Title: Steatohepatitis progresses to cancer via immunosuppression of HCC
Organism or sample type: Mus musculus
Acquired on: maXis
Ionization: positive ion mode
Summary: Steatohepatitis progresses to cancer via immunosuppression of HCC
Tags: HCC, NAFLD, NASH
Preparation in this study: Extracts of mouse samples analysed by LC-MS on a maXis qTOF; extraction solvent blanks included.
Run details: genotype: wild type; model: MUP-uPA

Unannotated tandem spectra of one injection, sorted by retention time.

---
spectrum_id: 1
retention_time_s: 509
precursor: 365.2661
msms:
  81.071: 0.05
  149.013: 0.10
  267.138: 0.06
  276.076: 0.06
  303.092: 0.05
  346.214: 0.06
  357.231: 0.06
  363.176: 0.10
  363.249: 0.69
  365.266: 1.00

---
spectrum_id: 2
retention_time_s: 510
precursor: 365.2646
msms:
  155.082: 0.05
  163.003: 0.05
  188.112: 0.06
  206.998: 0.04
  220.185: 0.06
  319.000: 0.06
  323.248: 0.06
  359.213: 0.05
  363.249: 1.00
  365.264: 0.53

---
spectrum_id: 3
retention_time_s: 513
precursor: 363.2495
msms:
  135.114: 0.10
  155.157: 0.09
  159.005: 0.11
  197.122: 0.14
  198.082: 0.09
  282.864: 0.10
  338.174: 0.11
  347.928: 0.14
  354.800: 0.13
  363.246: 1.00

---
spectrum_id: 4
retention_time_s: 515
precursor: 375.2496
msms:
  147.114: 0.11
  209.056: 0.16
  247.174: 0.15
  249.181: 0.11
  285.857: 0.19
  315.674: 0.15
  357.278: 0.11
  373.154: 0.12
  373.244: 0.14
  375.253: 1.00

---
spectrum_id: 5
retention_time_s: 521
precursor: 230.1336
msms:
  85.106: 0.11
  112.027: 0.48
  121.034: 0.10
  147.951: 0.08
  167.143: 0.07
  187.990: 0.08
  190.089: 0.09
  196.956: 0.07
  223.052: 0.13
  230.135: 1.00

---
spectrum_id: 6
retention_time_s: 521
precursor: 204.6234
msms:
  97.102: 0.10
  131.001: 0.41
  135.116: 0.09
  144.123: 0.09
  149.013: 0.67
  149.124: 0.12
  167.023: 0.33
  184.109: 0.12
  193.117: 1.00
  202.122: 0.43

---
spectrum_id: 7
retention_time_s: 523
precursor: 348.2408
msms:
  112.027: 0.19
  223.050: 0.30
  230.137: 0.18
  232.933: 0.11
  237.224: 0.24
  309.170: 0.17
  311.191: 0.24
  329.190: 0.13
  339.203: 0.11
  348.239: 1.00

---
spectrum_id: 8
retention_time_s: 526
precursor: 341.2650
msms:
  99.079: 0.18
  131.071: 0.14
  167.037: 0.16
  182.907: 0.14
  294.209: 0.28
  320.207: 0.17
  321.237: 0.26
  321.285: 0.15
  322.983: 0.13
  341.265: 1.00

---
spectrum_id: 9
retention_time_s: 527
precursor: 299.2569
msms:
  95.084: 0.19
  97.105: 0.22
  141.128: 0.21
  193.142: 0.13
  207.069: 0.19
  245.231: 0.15
  278.901: 0.15
  281.242: 0.17
  297.240: 0.14
  299.261: 1.00

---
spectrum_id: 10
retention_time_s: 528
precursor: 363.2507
msms:
  113.963: 0.07
  251.152: 0.07
  253.858: 0.06
  316.737: 0.07
  319.127: 0.07
  327.330: 0.07
  342.701: 0.07
  352.210: 0.07
  361.236: 0.24
  363.252: 1.00

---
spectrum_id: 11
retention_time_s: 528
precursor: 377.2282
msms:
  83.088: 0.10
  170.972: 0.09
  186.985: 0.09
  236.179: 0.16
  237.224: 0.14
  250.192: 0.11
  339.257: 0.10
  348.750: 0.09
  375.254: 0.09
  377.228: 1.00

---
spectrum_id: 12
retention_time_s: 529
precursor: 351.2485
msms:
  99.080: 0.09
  109.098: 0.05
  184.071: 0.07
  263.239: 0.05
  307.151: 0.05
  316.069: 0.05
  339.099: 0.06
  344.015: 0.05
  348.752: 0.05
  351.249: 1.00

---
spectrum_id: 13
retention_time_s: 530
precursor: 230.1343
msms:
  76.002: 0.17
  100.971: 0.12
  112.032: 0.12
  112.992: 0.13
  139.986: 0.13
  149.092: 0.15
  193.117: 0.19
  210.969: 0.14
  223.030: 0.14
  230.135: 1.00

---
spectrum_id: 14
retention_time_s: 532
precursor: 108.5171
msms:
  83.000: 0.23
  86.005: 0.51
  87.006: 0.21
  89.009: 0.18
  96.010: 1.00
  98.038: 0.17
  98.895: 0.10
  99.011: 0.15
  99.055: 0.23
  105.028: 0.16

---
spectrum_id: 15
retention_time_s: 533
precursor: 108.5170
msms:
  78.001: 0.20
  87.005: 1.00
  96.010: 0.21
  96.999: 0.23
  105.021: 0.19

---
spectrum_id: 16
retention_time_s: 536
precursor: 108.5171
msms:
  79.021: 0.30
  87.006: 1.00
  96.012: 0.13
  96.020: 0.21
  98.016: 0.23

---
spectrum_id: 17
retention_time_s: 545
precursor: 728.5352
msms:
  206.124: 0.03
  337.204: 0.06
  374.256: 0.35
  374.760: 0.14
  375.259: 0.05
  377.265: 1.00
  378.269: 0.18
  551.396: 0.15
  551.902: 0.16
  552.399: 0.07

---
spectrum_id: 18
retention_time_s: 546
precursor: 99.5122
msms:
  88.007: 0.32
  96.008: 0.26
  97.008: 1.00
  98.006: 0.27

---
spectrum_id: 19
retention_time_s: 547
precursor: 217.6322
msms:
  81.066: 0.14
  131.002: 0.39
  135.921: 0.14
  149.011: 0.42
  160.045: 0.14
  162.143: 0.15
  176.945: 0.22
  197.123: 0.65
  206.121: 1.00
  208.123: 0.28

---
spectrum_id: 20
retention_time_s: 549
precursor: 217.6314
msms:
  81.069: 0.14
  83.085: 0.07
  107.085: 0.06
  131.001: 0.29
  149.010: 0.23
  167.020: 0.13
  197.118: 1.00
  198.118: 0.07
  206.123: 1.00
  207.124: 0.18

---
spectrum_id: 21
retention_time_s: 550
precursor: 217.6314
msms:
  79.054: 0.06
  95.086: 0.13
  112.992: 0.16
  123.116: 0.16
  131.001: 0.31
  149.011: 0.44
  167.018: 0.18
  185.036: 0.07
  197.119: 0.96
  206.125: 1.00

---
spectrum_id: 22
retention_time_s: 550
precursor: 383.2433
msms:
  81.071: 0.21
  109.099: 0.20
  149.131: 0.22
  245.224: 0.51
  263.235: 1.00
  264.239: 0.26
  313.097: 0.22
  335.163: 0.67
  336.168: 0.23
  337.275: 0.28

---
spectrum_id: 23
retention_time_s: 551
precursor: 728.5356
msms:
  337.203: 0.07
  374.257: 0.36
  374.758: 0.17
  375.263: 0.05
  377.265: 1.00
  378.269: 0.14
  551.396: 0.21
  551.899: 0.16
  552.399: 0.06

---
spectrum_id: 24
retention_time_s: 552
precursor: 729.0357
msms:
  184.071: 0.15
  294.312: 0.06
  374.258: 0.16
  377.266: 1.00
  378.265: 0.18
  379.265: 0.06
  392.295: 0.07
  551.388: 0.08
  725.551: 0.08
  726.567: 0.15

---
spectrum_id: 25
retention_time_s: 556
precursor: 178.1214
msms:
  100.966: 0.08
  119.047: 0.16
  135.922: 0.12
  135.941: 0.09
  137.095: 0.11
  137.926: 0.09
  153.940: 0.04
  155.972: 0.08
  178.119: 1.00

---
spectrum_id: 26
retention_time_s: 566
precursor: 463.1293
msms:
  207.032: 0.29
  223.062: 1.00
  225.040: 0.71
  281.052: 0.38
  282.052: 0.18
  297.080: 0.32
  299.054: 0.53
  339.288: 0.18
  371.099: 0.31
  445.120: 0.19

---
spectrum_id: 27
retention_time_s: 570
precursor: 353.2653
msms:
  135.119: 0.09
  140.982: 0.09
  184.071: 0.10
  223.100: 0.08
  311.148: 0.10
  312.226: 0.09
  313.202: 0.08
  331.208: 0.08
  350.762: 0.09
  353.264: 1.00

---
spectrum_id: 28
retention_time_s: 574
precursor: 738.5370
msms:
  126.021: 0.32
  184.072: 0.31
  199.144: 0.17
  337.245: 0.17
  462.269: 0.20
  480.276: 1.00
  481.284: 0.28
  498.285: 0.46
  735.529: 0.22
  736.522: 0.13

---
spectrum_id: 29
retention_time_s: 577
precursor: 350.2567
msms:
  95.086: 0.09
  109.102: 0.09
  149.010: 0.06
  223.048: 0.09
  313.200: 0.06
  313.277: 0.06
  314.272: 0.07
  331.212: 0.27
  331.287: 0.07
  350.256: 1.00

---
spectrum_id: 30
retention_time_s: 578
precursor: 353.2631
msms:
  114.025: 0.06
  132.102: 0.06
  162.149: 0.06
  167.019: 0.06
  206.886: 0.07
  264.266: 0.05
  331.210: 0.09
  351.257: 0.11
  351.754: 0.06
  353.266: 1.00
